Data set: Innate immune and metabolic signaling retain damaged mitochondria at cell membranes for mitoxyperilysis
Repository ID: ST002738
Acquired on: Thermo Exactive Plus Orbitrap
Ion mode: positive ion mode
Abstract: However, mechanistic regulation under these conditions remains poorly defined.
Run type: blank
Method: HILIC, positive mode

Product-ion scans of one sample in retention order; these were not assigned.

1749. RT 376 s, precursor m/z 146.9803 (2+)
high | 123.9644
mid | 64.9274
low | 105.9536 / 146.9803

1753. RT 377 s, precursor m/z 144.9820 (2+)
high | 121.9661
mid | 62.9292
low | 57.0702 / 89.0597 / 103.9554 / 144.9822

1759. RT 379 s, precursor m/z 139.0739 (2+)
high | 57.0212 / 98.0475 / 139.0746
mid | 55.0545 / 56.0498 / 58.0290 / 68.9972 / 69.0700 / 93.0699 / 95.0856 / 97.0650 / 111.0077 / 121.1013 / 122.0713
low | 57.0450 / 69.0335 / 81.0447 / 81.0699 / 83.0491 / 97.0761 / 98.0713

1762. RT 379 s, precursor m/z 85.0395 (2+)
high | 85.0396
low | 67.0543 / 68.0496

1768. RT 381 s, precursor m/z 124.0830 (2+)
high | 82.0525 / 83.0240 / 83.0559 / 83.0604

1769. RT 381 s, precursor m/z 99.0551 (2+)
high | 57.0450 / 58.0290 / 72.0444 / 99.0553
mid | 56.0498 / 58.0654 / 82.0481
low | 54.0342 / 55.0375 / 58.0528 / 71.0492 / 71.0603 / 81.0447 / 81.0699 / 82.0651 / 84.0556

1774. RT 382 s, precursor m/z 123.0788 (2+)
high | 82.0525
mid | 123.0794

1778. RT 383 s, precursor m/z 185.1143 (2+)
high | 185.1149
low | 55.0545 / 56.6688 / 57.0701 / 57.7409 / 58.0654 / 58.9351 / 59.0606 / 62.4670 / 67.0543 / 68.9971 / 69.0699 / 75.7900 / 83.0855 / 86.3889 / 91.6226 / 95.0855 / 97.1011 / 107.0854 / 109.1013 / 111.5109 / 112.0757 / 121.1013 / 123.1168 / 125.9626 / 129.0184 / 134.1721 / 150.5987

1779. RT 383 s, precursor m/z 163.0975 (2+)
high | 54.0341 / 55.0545 / 57.0702 / 81.0447 / 89.0597 / 101.0961 / 122.0713 / 163.0977
mid | 55.5482 / 59.2363 / 59.7303 / 61.6108 / 62.5111 / 66.5678 / 70.4176 / 71.9548 / 72.0453 / 72.7463 / 74.1115 / 75.9029 / 82.2072 / 83.0854 / 84.8823 / 89.1762 / 99.1424 / 107.0703 / 136.0869 / 148.3496 / 176.6433

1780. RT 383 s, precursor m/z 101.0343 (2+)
high | 55.0546 / 57.0702 / 59.0606 / 101.0346
mid | 58.0290 / 60.0446
low | 53.0026 / 56.0498 / 84.0681

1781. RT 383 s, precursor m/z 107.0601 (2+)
high | 66.0340 / 89.0597
mid | 107.0604
low | 56.0498 / 63.0442 / 79.0542 / 80.0495 / 91.0542

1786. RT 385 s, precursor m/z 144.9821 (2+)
high | 121.9661
mid | 62.9292
low | 57.0702 / 89.0597 / 103.9554 / 144.9821

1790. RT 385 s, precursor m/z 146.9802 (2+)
high | 123.9644
mid | 64.9274
low | 105.0447 / 105.9537 / 146.9803

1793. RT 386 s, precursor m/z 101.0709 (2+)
high | 57.0702 / 59.0606
mid | 55.0546 / 60.0446 / 101.0710
low | 53.0025 / 56.0498 / 58.0290

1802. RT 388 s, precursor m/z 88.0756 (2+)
high | 70.0652 / 88.0757
low | 56.0497 / 60.0446 / 72.9980

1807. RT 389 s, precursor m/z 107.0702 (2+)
high | 66.0340 / 89.0596
low | 79.0542

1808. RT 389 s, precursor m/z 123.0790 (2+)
high | 82.0525
low | 50.5547 / 51.4294 / 53.7099 / 58.2656 / 58.8128 / 74.0169 / 74.4387 / 80.8482 / 81.0698 / 106.2541 / 123.0797 / 128.2741 / 129.5627 / 133.5165 / 134.6058

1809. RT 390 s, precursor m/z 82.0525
high | 54.0341 / 55.0375 / 82.0525
mid | 67.0291

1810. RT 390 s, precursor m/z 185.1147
high | 185.1148
low | 54.0790 / 58.0655 / 68.0887 / 69.0699 / 70.0651 / 71.0490 / 72.0444 / 79.0541 / 81.0698 / 83.0854 / 95.0855 / 107.0852 / 108.8957 / 109.1011 / 121.1014 / 123.1169 / 129.0182

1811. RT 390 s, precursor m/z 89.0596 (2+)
high | 72.0443 / 89.0597
mid | 73.5339 / 91.6217
low | 53.5966 / 55.6179 / 56.0965 / 58.7722 / 61.2098 / 61.8184 / 64.1484 / 71.0201 / 74.7034 / 91.1526

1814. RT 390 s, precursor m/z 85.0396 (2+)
high | 85.0396
low | 85.0647 / 85.0760

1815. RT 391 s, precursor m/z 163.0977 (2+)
high | 54.0342 / 57.0702 / 81.0447 / 89.0597 / 122.0713 / 163.0979
mid | 55.0546 / 82.0525 / 101.0962 / 107.0703 / 123.0792 / 136.0871
low | 83.0856 / 140.0818

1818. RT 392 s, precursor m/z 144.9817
high | 121.9661
mid | 62.9292
low | 89.0597 / 103.9555 / 144.9821

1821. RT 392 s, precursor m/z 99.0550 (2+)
high | 57.0450 / 58.0290 / 99.0553
mid | 72.0444 / 82.0481
low | 51.5859 / 55.0375 / 55.0545 / 55.1624 / 56.0497 / 58.0528 / 58.0654 / 70.2416 / 71.0490 / 71.0604 / 79.0542 / 79.2100 / 79.7215 / 81.0447 / 81.0698 / 82.0650 / 84.0556 / 108.0142 / 109.6729

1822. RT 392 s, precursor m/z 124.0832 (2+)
high | 124.0870
low | 82.0525 / 83.0239 / 83.0560 / 83.0603

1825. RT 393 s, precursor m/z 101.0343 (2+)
high | 57.0702 / 59.0606 / 101.0346
mid | 55.0546 / 58.0290 / 60.0446
low | 53.0026 / 56.0498 / 57.0450 / 84.0682

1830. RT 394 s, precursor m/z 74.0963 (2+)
high | 74.0964
low | 56.0498 / 57.0338

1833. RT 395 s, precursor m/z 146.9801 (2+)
high | 123.9644
mid | 64.9274
low | 82.9376 / 105.9537 / 146.9804

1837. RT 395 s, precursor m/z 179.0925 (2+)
high | 56.0134 / 95.0603 / 97.0396 / 137.0822 / 179.0927
low | 68.0496 / 110.0713 / 138.0663 / 161.0818

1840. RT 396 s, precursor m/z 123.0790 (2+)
high | 82.0526
low | 123.0793

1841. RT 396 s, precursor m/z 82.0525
high | 52.6269 / 54.2359 / 62.9014 / 67.5880 / 68.0288 / 68.1487 / 68.2630

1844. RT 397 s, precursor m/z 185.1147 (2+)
high | 185.1149
low | 52.7319 / 58.0654 / 61.9035 / 62.9647 / 68.1015 / 68.5076 / 69.0700 / 72.0443 / 83.0854 / 85.0647 / 91.6220 / 92.7841 / 93.0699 / 95.0856 / 97.0648 / 97.1012 / 101.4434 / 109.1010 / 112.0757 / 115.5720 / 122.9419 / 123.1167 / 125.1062 / 126.0302 / 129.0182 / 130.6492 / 136.8985 / 140.1071 / 152.5409 / 168.2117 / 194.1203

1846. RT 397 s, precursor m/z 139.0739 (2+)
high | 68.9972 / 98.0475 / 111.0076 / 139.0751
mid | 55.0546 / 57.0212 / 58.0290 / 69.0336 / 69.0700 / 93.0699 / 95.0856 / 97.0648 / 97.0761 / 98.0712 / 98.0965 / 99.0428 / 121.1013 / 122.0714
low | 52.0596 / 56.0498 / 57.0451 / 62.7723 / 69.3469 / 70.0962 / 72.0808 / 72.3364 / 78.9842 / 81.0701 / 83.0491 / 85.8418 / 92.7888 / 94.0233 / 111.0804 / 111.0917 / 134.0883 / 134.3345

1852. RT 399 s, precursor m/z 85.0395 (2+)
high | 85.0396
low | 68.0496

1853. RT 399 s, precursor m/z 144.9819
high | 121.9661
mid | 62.9292
low | 89.0597 / 103.9555 / 144.9822

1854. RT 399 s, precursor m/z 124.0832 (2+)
high | 124.0870
low | 82.0526 / 83.0239 / 83.0559 / 83.0603

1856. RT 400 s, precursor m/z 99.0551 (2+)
high | 57.0450 / 58.0290 / 99.0553
mid | 56.0498 / 72.0444 / 81.0699 / 82.0481 / 82.0651
low | 54.0341 / 55.0375 / 55.0545 / 58.0528 / 58.0654 / 71.0491 / 71.0604 / 79.0542 / 81.0447 / 82.0286

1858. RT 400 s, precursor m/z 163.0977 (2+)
high | 54.0342 / 57.0702 / 81.0447 / 89.0597 / 122.0712 / 163.0979
mid | 55.0546 / 101.0961 / 107.0703 / 122.0475 / 136.0871
low | 79.8697 / 80.6858 / 82.0525 / 83.0856 / 85.3444 / 100.9787 / 105.0335 / 123.0790 / 136.4895 / 184.5670

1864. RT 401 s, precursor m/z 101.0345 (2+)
high | 57.0702 / 59.0606
mid | 55.0546 / 58.0290 / 60.0446 / 101.0346
low | 53.0026 / 56.0498 / 84.0682

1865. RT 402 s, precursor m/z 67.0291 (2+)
high | 67.0292
low | 52.9567 / 55.5163 / 57.0948 / 59.1137 / 60.2467 / 62.3387 / 82.4917
